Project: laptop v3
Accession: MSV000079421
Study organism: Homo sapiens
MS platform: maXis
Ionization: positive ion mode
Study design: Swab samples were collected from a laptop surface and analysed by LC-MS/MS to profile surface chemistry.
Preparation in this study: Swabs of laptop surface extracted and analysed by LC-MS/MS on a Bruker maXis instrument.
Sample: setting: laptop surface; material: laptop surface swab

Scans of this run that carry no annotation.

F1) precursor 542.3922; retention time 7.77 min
(115.113, 24)
(173.155, 100)
(214.157, 29)
(231.197, 21)
(311.223, 17)
(313.196, 19)
(317.170, 33)
(369.262, 36)
(371.244, 17)
(387.277, 22)
(445.314, 28)
(475.341, 29)
(487.315, 19)
(503.353, 17)

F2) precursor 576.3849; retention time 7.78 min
(239.127, 3)
(249.107, 3)
(261.157, 3)
(317.134, 3)
(317.171, 9)
(318.171, 4)
(319.154, 4)
(452.527, 2)
(510.347, 3)
(532.362, 3)
(552.668, 2)
(573.414, 11)
(574.416, 10)
(576.387, 100)

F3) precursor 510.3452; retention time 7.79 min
(152.118, 1)
(242.234, 1)
(339.290, 2)
(362.379, 1)
(419.070, 1)
(442.330, 2)
(467.352, 3)
(468.346, 2)
(468.407, 1)
(469.368, 2)
(507.365, 4)
(508.364, 2)
(508.839, 1)
(510.347, 100)

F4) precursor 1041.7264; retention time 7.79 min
(226.954, 7)
(533.386, 3)
(577.414, 2)
(579.437, 2)
(597.417, 2)
(701.479, 2)
(703.392, 2)
(713.452, 3)
(715.482, 3)
(719.921, 2)
(949.685, 2)
(1039.586, 2)
(1039.711, 9)
(1041.727, 100)

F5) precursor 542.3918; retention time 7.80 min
(115.112, 25)
(173.156, 59)
(174.156, 31)
(369.267, 27)
(371.241, 35)
(387.277, 22)
(427.296, 22)
(429.286, 46)
(445.318, 23)
(485.342, 23)
(510.345, 100)
(510.850, 41)
(511.356, 41)
(540.386, 21)

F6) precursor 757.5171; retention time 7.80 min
(365.135, 55)
(366.139, 17)
(367.137, 5)
(393.284, 4)
(413.272, 3)
(414.268, 3)
(489.339, 3)
(689.452, 3)
(722.956, 4)
(753.958, 4)
(754.536, 9)
(755.535, 12)
(755.959, 4)
(757.517, 100)

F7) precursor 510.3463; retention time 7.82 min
(119.084, 1)
(212.975, 1)
(371.153, 1)
(441.315, 2)
(461.911, 1)
(467.346, 7)
(468.352, 3)
(469.359, 1)
(470.356, 1)
(496.233, 1)
(507.366, 1)
(508.367, 1)
(508.656, 1)
(510.346, 100)

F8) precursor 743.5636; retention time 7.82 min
(249.157, 1)
(379.225, 2)
(485.273, 2)
(545.348, 1)
(553.407, 1)
(562.863, 1)
(575.440, 1)
(623.912, 1)
(625.444, 2)
(627.433, 2)
(663.487, 1)
(677.487, 1)
(707.424, 1)
(743.564, 100)

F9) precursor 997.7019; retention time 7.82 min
(158.965, 3)
(226.949, 3)
(295.172, 2)
(489.348, 2)
(490.354, 2)
(532.384, 2)
(533.382, 4)
(534.386, 3)
(536.406, 2)
(603.434, 2)
(701.510, 2)
(994.663, 4)
(995.690, 4)
(997.702, 100)

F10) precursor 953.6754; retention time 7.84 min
(233.116, 9)
(234.120, 2)
(477.352, 3)
(483.379, 2)
(489.351, 5)
(490.357, 3)
(491.368, 1)
(519.308, 1)
(949.638, 3)
(949.698, 2)
(950.640, 3)
(951.661, 3)
(951.748, 1)
(953.674, 100)

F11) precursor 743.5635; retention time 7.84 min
(217.075, 3)
(233.113, 3)
(291.164, 3)
(320.051, 3)
(351.225, 3)
(417.236, 4)
(417.298, 3)
(431.264, 3)
(689.526, 3)
(707.957, 5)
(739.499, 4)
(741.496, 6)
(741.964, 3)
(743.564, 100)

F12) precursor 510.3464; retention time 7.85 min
(194.084, 3)
(211.128, 4)
(227.127, 4)
(265.970, 3)
(429.312, 4)
(432.516, 4)
(467.350, 8)
(468.361, 4)
(469.351, 4)
(474.193, 4)
(507.362, 8)
(508.373, 7)
(508.835, 3)
(510.344, 100)

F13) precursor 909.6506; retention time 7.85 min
(226.943, 1)
(233.113, 1)
(391.211, 1)
(443.278, 1)
(489.347, 1)
(517.394, 1)
(595.382, 1)
(599.411, 1)
(613.407, 2)
(755.533, 1)
(905.607, 2)
(906.622, 2)
(907.636, 3)
(909.648, 100)

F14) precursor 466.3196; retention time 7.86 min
(135.119, 4)
(183.115, 4)
(195.132, 4)
(205.104, 3)
(213.158, 6)
(280.321, 4)
(307.829, 4)
(323.944, 3)
(338.063, 3)
(343.238, 3)
(424.288, 3)
(463.342, 3)
(464.273, 3)
(466.320, 100)

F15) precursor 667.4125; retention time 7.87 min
(229.109, 11)
(353.228, 22)
(409.257, 18)
(410.251, 10)
(599.429, 100)
(600.435, 83)
(600.495, 13)
(601.425, 10)
(621.407, 16)
(634.901, 12)
(663.474, 11)
(664.453, 11)
(665.492, 57)
(667.407, 23)

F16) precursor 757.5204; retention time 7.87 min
(191.102, 3)
(233.114, 3)
(267.161, 5)
(365.133, 10)
(445.326, 4)
(499.405, 3)
(501.282, 4)
(503.276, 5)
(504.314, 4)
(578.439, 3)
(754.467, 4)
(755.462, 4)
(755.517, 6)
(757.516, 100)

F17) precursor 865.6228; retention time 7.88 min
(158.964, 1)
(307.191, 1)
(477.348, 1)
(521.342, 1)
(555.376, 1)
(585.344, 1)
(641.434, 1)
(719.483, 1)
(861.562, 2)
(861.603, 1)
(862.594, 2)
(863.583, 1)
(863.601, 2)
(865.622, 100)

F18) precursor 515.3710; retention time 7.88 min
(107.085, 5)
(119.102, 5)
(124.121, 7)
(152.943, 6)
(161.151, 5)
(190.180, 6)
(217.204, 6)
(233.115, 100)
(234.117, 14)
(235.136, 10)
(261.146, 31)
(275.174, 5)
(513.387, 7)
(515.368, 24)

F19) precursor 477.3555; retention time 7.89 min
(151.077, 5)
(165.133, 6)
(177.129, 6)
(214.175, 6)
(238.129, 5)
(351.253, 5)
(358.283, 6)
(400.318, 5)
(409.944, 8)
(440.734, 5)
(454.461, 5)
(461.334, 6)
(474.379, 6)
(477.352, 100)

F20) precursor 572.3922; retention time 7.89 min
(123.086, 48)
(193.132, 49)
(202.119, 69)
(248.127, 88)
(266.136, 62)
(315.155, 59)
(317.174, 100)
(319.154, 51)
(319.191, 90)
(371.239, 56)
(400.248, 57)
(513.404, 86)
(555.424, 51)
(569.432, 48)

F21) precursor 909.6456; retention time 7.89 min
(233.111, 8)
(247.096, 5)
(436.237, 8)
(438.995, 6)
(489.361, 8)
(597.395, 7)
(613.412, 9)
(613.470, 7)
(615.423, 6)
(818.577, 5)
(905.633, 8)
(906.620, 14)
(907.640, 17)
(909.649, 100)

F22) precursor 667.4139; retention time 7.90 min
(104.992, 12)
(119.006, 12)
(353.231, 13)
(413.196, 11)
(599.427, 100)
(600.435, 52)
(621.417, 28)
(622.402, 12)
(663.431, 24)
(663.932, 12)
(664.429, 28)
(664.481, 13)
(664.947, 17)
(665.479, 41)

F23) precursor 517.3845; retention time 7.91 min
(162.038, 4)
(163.110, 3)
(233.115, 28)
(234.118, 5)
(235.121, 6)
(261.146, 100)
(262.149, 16)
(333.189, 3)
(475.302, 3)
(515.358, 5)
(515.367, 3)
(515.417, 7)
(517.385, 39)

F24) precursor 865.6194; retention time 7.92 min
(131.077, 5)
(142.022, 5)
(171.104, 5)
(221.122, 5)
(226.958, 5)
(336.161, 5)
(517.298, 5)
(662.420, 6)
(756.194, 5)
(861.595, 13)
(861.660, 5)
(862.585, 11)
(863.593, 21)
(865.619, 100)

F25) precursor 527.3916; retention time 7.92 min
(119.086, 10)
(165.113, 9)
(172.972, 9)
(224.104, 9)
(247.099, 9)
(247.127, 10)
(328.300, 9)
(443.364, 9)
(469.385, 12)
(485.349, 9)
(524.362, 9)
(524.876, 10)
(525.188, 10)
(527.393, 100)

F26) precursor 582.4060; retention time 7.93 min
(581.403, 1)
(581.896, 1)
(582.406, 100)

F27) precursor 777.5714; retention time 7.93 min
(261.144, 1)
(431.267, 1)
(447.297, 1)
(519.341, 1)
(621.428, 1)
(743.513, 1)
(773.570, 1)
(774.026, 2)
(774.499, 1)
(774.539, 2)
(775.011, 1)
(775.065, 1)
(775.532, 2)
(777.572, 100)

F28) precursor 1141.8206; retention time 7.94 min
(218.090, 1)
(226.955, 1)
(268.164, 1)
(349.196, 1)
(517.371, 1)
(633.452, 1)
(685.418, 1)
(1137.220, 1)
(1138.389, 1)
(1138.708, 1)
(1139.629, 1)
(1139.722, 1)
(1139.811, 1)
(1141.820, 100)

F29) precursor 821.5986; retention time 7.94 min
(158.963, 4)
(277.134, 5)
(383.129, 4)
(503.349, 5)
(546.311, 4)
(563.362, 6)
(751.484, 6)
(777.002, 4)
(786.541, 11)
(798.023, 4)
(817.562, 13)
(818.573, 13)
(819.564, 13)
(821.594, 100)

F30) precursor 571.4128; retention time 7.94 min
(173.154, 100)
(174.157, 20)
(231.195, 24)
(289.242, 19)
(317.170, 18)
(318.177, 30)
(369.260, 29)
(427.306, 23)
(430.288, 30)
(545.367, 18)
(561.402, 21)
(568.364, 31)
(569.382, 22)
(571.412, 73)

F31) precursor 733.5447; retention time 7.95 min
(311.198, 1)
(346.204, 1)
(355.703, 1)
(449.220, 1)
(475.282, 1)
(477.260, 1)
(479.369, 1)
(519.363, 1)
(631.475, 1)
(729.510, 1)
(730.532, 1)
(731.459, 1)
(731.514, 2)
(733.544, 100)

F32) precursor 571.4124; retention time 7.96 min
(173.155, 100)
(185.132, 54)
(214.156, 36)
(231.196, 33)
(311.218, 22)
(313.150, 26)
(369.265, 26)
(371.244, 23)
(487.319, 24)
(568.370, 68)
(568.428, 46)
(568.870, 24)
(569.379, 39)
(571.405, 49)

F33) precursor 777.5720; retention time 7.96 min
(289.176, 4)
(335.178, 3)
(361.210, 3)
(419.250, 3)
(483.265, 3)
(582.402, 4)
(661.475, 3)
(743.505, 3)
(773.518, 4)
(773.718, 3)
(774.516, 3)
(774.994, 3)
(775.525, 11)
(777.570, 100)

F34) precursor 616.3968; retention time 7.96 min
(155.065, 4)
(333.168, 8)
(335.179, 4)
(361.191, 5)
(581.899, 4)
(582.404, 100)
(582.804, 5)
(582.905, 48)
(583.406, 30)
(583.902, 9)
(584.409, 4)
(613.430, 7)
(614.415, 4)
(614.738, 4)

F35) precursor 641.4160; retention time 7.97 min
(177.169, 10)
(235.172, 10)
(291.202, 10)
(317.177, 12)
(343.224, 10)
(347.225, 18)
(387.293, 10)
(505.387, 16)
(577.412, 12)
(600.448, 14)
(638.480, 10)
(639.400, 30)
(639.454, 35)
(641.423, 100)

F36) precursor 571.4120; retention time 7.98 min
(173.153, 100)
(185.130, 25)
(214.157, 31)
(231.196, 25)
(315.157, 44)
(317.171, 26)
(371.246, 27)
(445.321, 24)
(485.342, 25)
(487.321, 34)
(543.388, 27)
(568.371, 58)
(568.871, 28)
(569.379, 44)

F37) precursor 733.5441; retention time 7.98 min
(208.105, 2)
(226.950, 2)
(239.119, 2)
(319.184, 3)
(335.179, 3)
(336.165, 2)
(362.230, 2)
(447.272, 4)
(582.401, 2)
(666.498, 2)
(729.515, 5)
(731.473, 5)
(731.513, 7)
(733.541, 100)

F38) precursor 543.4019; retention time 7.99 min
(52.028, 9)
(70.949, 11)
(109.066, 10)
(111.077, 9)
(121.063, 10)
(163.114, 16)
(178.941, 9)
(261.145, 100)
(262.150, 46)
(277.220, 9)
(310.325, 9)
(541.400, 14)
(541.462, 10)
(543.403, 76)

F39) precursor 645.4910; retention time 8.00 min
(315.160, 1)
(321.241, 1)
(347.215, 2)
(361.232, 1)
(459.260, 1)
(480.763, 1)
(535.133, 1)
(582.405, 2)
(611.917, 1)
(617.658, 1)
(624.726, 1)
(641.376, 1)
(643.475, 15)
(645.491, 100)

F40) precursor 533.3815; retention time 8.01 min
(199.124, 3)
(207.103, 3)
(237.148, 3)
(249.105, 6)
(269.122, 3)
(279.185, 3)
(281.287, 3)
(357.174, 3)
(463.313, 3)
(468.146, 3)
(488.405, 3)
(531.376, 6)
(531.858, 3)
(533.380, 100)

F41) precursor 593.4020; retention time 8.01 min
(170.045, 8)
(199.105, 8)
(207.128, 7)
(252.862, 7)
(265.782, 7)
(309.168, 7)
(313.243, 7)
(315.157, 10)
(481.281, 13)
(546.384, 7)
(589.781, 8)
(590.409, 37)
(591.432, 37)
(593.402, 100)

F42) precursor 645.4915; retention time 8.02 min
(317.164, 2)
(319.178, 2)
(335.214, 2)
(347.223, 2)
(363.211, 2)
(366.140, 2)
(389.251, 1)
(402.246, 2)
(403.246, 1)
(443.293, 1)
(582.399, 1)
(642.460, 2)
(643.470, 12)
(645.491, 100)

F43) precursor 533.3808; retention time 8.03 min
(129.986, 3)
(151.011, 5)
(219.099, 4)
(223.128, 5)
(226.947, 4)
(227.120, 3)
(275.124, 4)
(279.161, 5)
(325.926, 4)
(495.847, 4)
(515.368, 4)
(530.353, 5)
(531.369, 17)
(533.382, 100)

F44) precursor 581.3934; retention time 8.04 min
(133.086, 9)
(199.007, 8)
(236.160, 7)
(357.287, 8)
(424.694, 8)
(537.601, 9)
(553.677, 8)
(575.655, 9)
(576.217, 11)
(578.402, 11)
(578.661, 8)
(579.016, 15)
(579.421, 17)
(581.392, 100)

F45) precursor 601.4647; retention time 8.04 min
(146.062, 1)
(203.186, 1)
(237.112, 2)
(343.197, 1)
(345.206, 2)
(417.244, 2)
(526.529, 1)
(533.374, 2)
(535.393, 1)
(585.539, 1)
(589.602, 1)
(599.377, 1)
(599.448, 18)
(601.463, 100)

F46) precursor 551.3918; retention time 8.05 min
(119.085, 8)
(131.118, 9)
(135.108, 8)
(149.138, 7)
(239.126, 16)
(240.137, 9)
(253.165, 8)
(293.165, 12)
(313.280, 12)
(318.388, 8)
(468.976, 8)
(549.405, 8)
(549.419, 15)
(551.393, 100)

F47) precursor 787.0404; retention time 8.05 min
(181.091, 5)
(226.947, 7)
(365.137, 11)
(505.334, 6)
(719.398, 7)
(750.493, 5)
(751.755, 6)
(783.532, 8)
(783.562, 12)
(784.017, 7)
(784.540, 11)
(785.006, 5)
(785.533, 21)
(787.039, 100)

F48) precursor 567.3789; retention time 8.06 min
(158.963, 5)
(219.163, 5)
(226.953, 29)
(313.208, 5)
(327.230, 6)
(362.934, 7)
(375.285, 5)
(501.352, 6)
(503.375, 6)
(544.372, 15)
(564.373, 5)
(564.416, 6)
(565.401, 14)
(567.379, 100)

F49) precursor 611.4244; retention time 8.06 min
(183.133, 3)
(225.126, 2)
(331.152, 3)
(333.164, 4)
(333.240, 3)
(351.227, 3)
(443.305, 3)
(574.381, 4)
(582.391, 3)
(608.421, 4)
(608.448, 4)
(608.882, 4)
(609.446, 7)
(611.423, 100)

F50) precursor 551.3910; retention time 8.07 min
(239.123, 18)
(245.090, 7)
(293.183, 8)
(295.153, 10)
(298.360, 7)
(313.269, 11)
(313.309, 7)
(455.119, 7)
(466.245, 7)
(532.032, 9)
(533.281, 7)
(548.393, 8)
(549.418, 16)
(551.393, 100)

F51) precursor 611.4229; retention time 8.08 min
(257.203, 1)
(333.164, 1)
(372.234, 1)
(427.356, 1)
(515.341, 1)
(565.021, 1)
(582.398, 1)
(583.899, 1)
(591.066, 1)
(596.124, 1)
(608.447, 2)
(609.411, 2)
(609.443, 4)
(611.423, 100)

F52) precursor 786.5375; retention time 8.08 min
(184.080, 5)
(226.956, 6)
(365.132, 10)
(503.289, 6)
(533.386, 5)
(749.512, 5)
(753.972, 5)
(782.568, 5)
(783.493, 6)
(783.538, 10)
(784.011, 5)
(784.557, 10)
(785.025, 11)
(786.537, 100)

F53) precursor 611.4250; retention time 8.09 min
(317.183, 1)
(608.453, 1)
(609.416, 1)
(609.461, 1)
(611.424, 100)

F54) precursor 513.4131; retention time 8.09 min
(235.134, 5)
(257.117, 3)
(286.275, 3)
(312.266, 3)
(363.209, 3)
(377.301, 3)
(415.690, 4)
(431.875, 3)
(433.907, 3)
(441.345, 3)
(506.868, 4)
(511.393, 8)
(511.443, 3)
(513.413, 100)

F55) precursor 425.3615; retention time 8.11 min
(58.913, 4)
(103.071, 4)
(133.103, 6)
(145.105, 6)
(147.121, 4)
(157.102, 6)
(171.113, 6)
(175.160, 4)
(224.840, 5)
(239.181, 4)
(243.209, 5)
(335.179, 4)
(393.355, 5)
(425.361, 100)

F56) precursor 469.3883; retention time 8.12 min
(111.078, 4)
(197.978, 4)
(212.161, 4)
(225.897, 6)
(244.795, 3)
(247.785, 3)
(270.243, 4)
(312.238, 3)
(397.024, 4)
(407.328, 4)
(439.345, 4)
(452.177, 4)
(463.850, 3)
(469.386, 100)

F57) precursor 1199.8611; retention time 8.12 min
(179.136, 1)
(226.953, 1)
(243.940, 1)
(274.156, 1)
(362.928, 1)
(395.132, 1)
(445.285, 1)
(618.436, 1)
(663.155, 1)
(702.787, 1)
(1196.844, 1)
(1197.795, 1)
(1197.853, 1)
(1199.861, 100)

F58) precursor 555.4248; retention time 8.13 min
(90.975, 9)
(109.056, 10)
(150.101, 11)
(159.100, 12)
(217.078, 9)
(250.169, 9)
(275.125, 9)
(275.162, 9)
(277.142, 9)
(294.128, 9)
(374.268, 9)
(534.399, 9)
(553.404, 19)
(555.425, 100)

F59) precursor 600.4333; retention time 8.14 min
(115.113, 41)
(117.090, 38)
(173.154, 100)
(185.134, 41)
(231.194, 45)
(311.223, 54)
(315.162, 66)
(317.175, 81)
(318.172, 38)
(345.200, 74)
(369.265, 34)
(371.240, 47)
(429.282, 46)
(600.435, 74)

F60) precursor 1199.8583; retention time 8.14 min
(56.003, 1)
(151.112, 1)
(158.963, 1)
(226.951, 2)
(503.314, 2)
(579.324, 1)
(586.266, 1)
(736.540, 1)
(839.567, 1)
(849.559, 1)
(1197.823, 3)
(1197.843, 2)
(1197.870, 2)
(1199.861, 100)
